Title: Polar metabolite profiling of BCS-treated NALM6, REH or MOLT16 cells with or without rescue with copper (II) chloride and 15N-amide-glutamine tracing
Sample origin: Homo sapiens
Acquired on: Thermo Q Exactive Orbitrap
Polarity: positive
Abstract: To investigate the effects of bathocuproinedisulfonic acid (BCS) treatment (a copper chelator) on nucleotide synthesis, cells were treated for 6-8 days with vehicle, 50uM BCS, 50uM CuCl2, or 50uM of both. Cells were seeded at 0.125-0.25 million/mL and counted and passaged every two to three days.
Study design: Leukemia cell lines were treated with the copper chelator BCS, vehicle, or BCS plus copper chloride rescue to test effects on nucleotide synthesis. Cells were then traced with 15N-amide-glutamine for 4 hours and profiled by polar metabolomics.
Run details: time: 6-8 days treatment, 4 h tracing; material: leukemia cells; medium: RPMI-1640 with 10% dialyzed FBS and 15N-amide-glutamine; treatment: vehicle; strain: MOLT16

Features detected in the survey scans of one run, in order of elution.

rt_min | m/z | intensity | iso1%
3.66 | 127.050 | 1.3e5 | -
3.66 | 264.107 | 1.2e5 | -
3.69 | 124.039 | 3.6e5 | -
3.69 | 442.911 | 1.8e5 | -
3.69 | 664.456 | 1.8e5 | -
3.69 | 209.102 | 1.8e5 | -
3.69 | 767.571 | 1.7e5 | -
3.69 | 276.195 | 1.7e5 | -
3.69 | 163.133 | 1.6e5 | -
3.69 | 239.050 | 1.4e5 | -
3.69 | 163.112 | 1.3e5 | -
3.71 | 84.509 | 3.1e5 | -
3.71 | 302.243 | 1.2e5 | -
3.71 | 247.087 | 1.2e5 | -
3.74 | 179.064 | 2.1e5 | -
3.74 | 814.626 | 1.7e5 | -
3.74 | 770.558 | 1.6e5 | -
3.76 | 270.060 | 1.8e5 | -
3.76 | 382.069 | 1.8e5 | -
3.76 | 298.110 | 1.6e5 | -
3.76 | 160.061 | 1.4e5 | -
3.76 | 211.169 | 1.2e5 | -
3.78 | 487.005 | 3.7e5 | -
3.78 | 399.102 | 3.0e5 | -
3.78 | 369.091 | 3.0e5 | -
3.78 | 84.508 | 3.0e5 | -
3.78 | 364.008 | 1.8e5 | -
3.78 | 336.325 | 1.7e5 | -
3.78 | 123.092 | 1.6e5 | -
3.78 | 194.045 | 1.5e5 | -
3.78 | 215.978 | 1.4e5 | -
3.78 | 232.100 | 1.4e5 | -
3.78 | 352.112 | 1.3e5 | -
3.78 | 255.061 | 1.3e5 | -
3.78 | 537.193 | 1.2e5 | -
3.78 | 273.107 | 1.2e5 | -
3.81 | 153.066 | 4.3e5 | -
3.81 | 239.078 | 2.9e5 | -
3.81 | 188.092 | 2.5e5 | -
3.81 | 270.315 | 2.4e5 | -
3.81 | 358.367 | 1.5e5 | -
3.81 | 211.118 | 1.4e5 | -
3.81 | 470.032 | 1.2e5 | -
3.83 | 246.060 | 3.2e5 | -
3.83 | 272.087 | 2.2e5 | -
3.83 | 443.040 | 1.9e5 | -
3.83 | 123.081 | 1.5e5 | -
3.83 | 239.083 | 1.4e5 | -
3.83 | 312.114 | 1.4e5 | -
3.83 | 718.536 | 1.4e5 | -
3.83 | 193.159 | 1.2e5 | -
3.86 | 255.097 | 4.2e5 | -
3.86 | 154.050 | 4.1e5 | -
3.86 | 200.184 | 1.4e5 | -
3.86 | 332.330 | 1.4e5 | -
3.86 | 72.044 | 1.4e5 | -
3.86 | 744.552 | 1.2e5 | -
3.88 | 214.091 | 6.2e5 | -
3.88 | 216.106 | 4.9e5 | -
3.88 | 252.107 | 4.5e5 | -
3.88 | 176.092 | 2.1e5 | -
3.88 | 220.072 | 1.1e5 | -
3.88 | 107.060 | 1.1e5 | -
3.90 | 449.968 | 7.3e5 | -
3.90 | 343.030 | 2.2e5 | -
3.90 | 325.019 | 1.9e5 | -
3.90 | 90.547 | 1.4e5 | -
3.90 | 256.175 | 1.2e5 | -
3.90 | 555.107 | 1.0e5 | -
3.93 | 257.090 | 7.6e5 | -
3.93 | 411.943 | 4.5e5 | -
3.93 | 231.069 | 3.6e5 | -
3.93 | 412.935 | 3.4e5 | -
3.93 | 150.113 | 3.4e5 | -
3.93 | 306.006 | 2.4e5 | -
3.93 | 229.199 | 1.7e5 | -
3.93 | 206.083 | 1.4e5 | -
3.93 | 813.614 | 1.4e5 | -
3.93 | 838.622 | 1.2e5 | -
3.95 | 190.071 | 1.9e5 | -
3.95 | 388.086 | 1.6e5 | -
3.95 | 755.019 | 1.2e5 | -
3.95 | 352.084 | 1.1e5 | -
3.95 | 212.103 | 1.0e5 | -
3.98 | 130.050 | 9.0e5 | -
3.98 | 112.039 | 2.9e5 | -
3.98 | 86.060 | 2.7e5 | -
3.98 | 270.096 | 2.6e5 | -
3.98 | 152.090 | 1.5e5 | -
4.00 | 445.945 | 9.1e5 | -
4.00 | 184.072 | 5.1e5 | -
4.00 | 111.493 | 2.4e5 | -
4.00 | 445.727 | 1.7e5 | -
4.00 | 90.108 | 1.7e5 | -
4.00 | 342.100 | 1.6e5 | -
4.03 | 257.088 | 5.0e5 | -
4.03 | 233.113 | 1.2e5 | -
4.03 | 794.566 | 9.9e4 | -
4.05 | 449.980 | 2.8e5 | -
4.05 | 214.119 | 2.4e5 | -
4.05 | 336.325 | 1.2e5 | -
4.05 | 213.082 | 1.2e5 | -
4.07 | 341.096 | 8.8e5 | -
4.07 | 446.010 | 8.6e5 | -
4.07 | 139.050 | 7.2e5 | -
4.07 | 345.117 | 3.9e5 | -
4.07 | 257.058 | 3.5e5 | -
4.07 | 168.089 | 1.7e5 | -
4.07 | 431.092 | 1.3e5 | -
4.10 | 215.066 | 7.2e5 | -
4.10 | 844.942 | 2.2e5 | -
4.10 | 308.096 | 2.1e5 | -
4.10 | 237.087 | 1.5e5 | -
4.10 | 274.091 | 1.4e5 | -
4.10 | 369.109 | 1.2e5 | -
4.10 | 242.065 | 8.7e4 | -
4.12 | 445.952 | 8.4e5 | -
4.12 | 146.045 | 3.2e5 | -
4.12 | 416.100 | 1.3e5 | -
4.12 | 99.055 | 1.3e5 | -
4.12 | 447.113 | 1.0e5 | -
4.15 | 256.968 | 1.4e5 | -
4.15 | 178.159 | 1.2e5 | -
4.15 | 118.065 | 1.1e5 | -
4.17 | 164.056 | 3.2e5 | -
4.17 | 97.076 | 1.5e5 | -
4.17 | 134.079 | 1.1e5 | -
4.19 | 491.983 | 6.4e5 | -
4.19 | 285.053 | 3.0e5 | -
4.19 | 268.092 | 2.9e5 | -
4.19 | 90.108 | 2.8e5 | -
4.19 | 137.059 | 2.2e5 | -
4.19 | 164.092 | 2.1e5 | -
4.19 | 156.085 | 1.8e5 | -
4.19 | 173.056 | 1.8e5 | -
4.19 | 265.062 | 1.8e5 | -
4.19 | 187.072 | 1.7e5 | -
4.19 | 450.972 | 1.5e5 | -
4.19 | 202.083 | 1.3e5 | -
4.19 | 294.115 | 1.1e5 | -
4.22 | 162.076 | 9.3e5 | -
4.22 | 258.073 | 8.0e5 | -
4.22 | 843.940 | 5.2e5 | -
4.22 | 155.045 | 4.5e5 | -
4.22 | 73.076 | 3.6e5 | -
4.22 | 74.060 | 3.2e5 | -
4.22 | 428.949 | 3.2e5 | -
4.22 | 140.082 | 3.2e5 | -
4.22 | 122.071 | 2.2e5 | -
4.22 | 164.082 | 1.3e5 | -
4.22 | 247.087 | 1.2e5 | -
4.22 | 493.980 | 1.2e5 | -
4.22 | 191.067 | 1.2e5 | -
4.22 | 403.304 | 1.1e5 | -
4.22 | 380.035 | 1.1e5 | -
4.22 | 175.090 | 1.1e5 | -
4.22 | 283.078 | 1.0e5 | -
4.24 | 157.097 | 7.5e5 | -
4.24 | 262.201 | 1.3e5 | -
4.24 | 209.154 | 1.2e5 | -
4.24 | 93.549 | 8.2e4 | -
4.27 | 257.065 | 7.4e5 | -
4.27 | 217.082 | 4.5e5 | -
4.27 | 133.079 | 1.9e5 | -
4.27 | 312.114 | 1.6e5 | -
4.27 | 172.141 | 1.4e5 | -
4.27 | 152.082 | 1.4e5 | -
4.27 | 356.107 | 1.3e5 | -
4.27 | 212.103 | 1.1e5 | -
4.31 | 127.039 | 3.1e5 | -
4.31 | 303.070 | 2.7e5 | -
4.31 | 258.060 | 2.5e5 | -
4.31 | 154.073 | 1.7e5 | -
4.31 | 150.027 | 1.6e5 | -
4.31 | 281.139 | 1.3e5 | -
4.31 | 257.054 | 1.2e5 | -
4.31 | 257.111 | 1.2e5 | -
4.31 | 199.144 | 1.1e5 | -
4.31 | 205.090 | 1.1e5 | -
4.34 | 89.995 | 4.3e5 | -
4.34 | 129.104 | 2.5e5 | -
4.34 | 201.051 | 2.5e5 | -
4.34 | 281.098 | 1.6e5 | -
4.34 | 257.186 | 1.4e5 | -
4.34 | 446.227 | 1.4e5 | -
4.34 | 845.938 | 1.4e5 | -
4.34 | 117.102 | 1.1e5 | -
4.36 | 286.091 | 3.2e5 | -
4.36 | 436.932 | 1.6e5 | -
4.36 | 252.097 | 1.5e5 | -
4.36 | 309.226 | 1.5e5 | -
4.36 | 243.049 | 1.3e5 | -
4.36 | 345.128 | 1.3e5 | -
4.36 | 365.089 | 1.0e5 | -
4.36 | 179.082 | 1.0e5 | -
4.39 | 199.072 | 2.6e5 | -
4.39 | 355.004 | 2.0e5 | -
4.39 | 435.938 | 1.9e5 | -
4.39 | 335.005 | 1.3e5 | -
4.39 | 163.133 | 1.1e5 | -
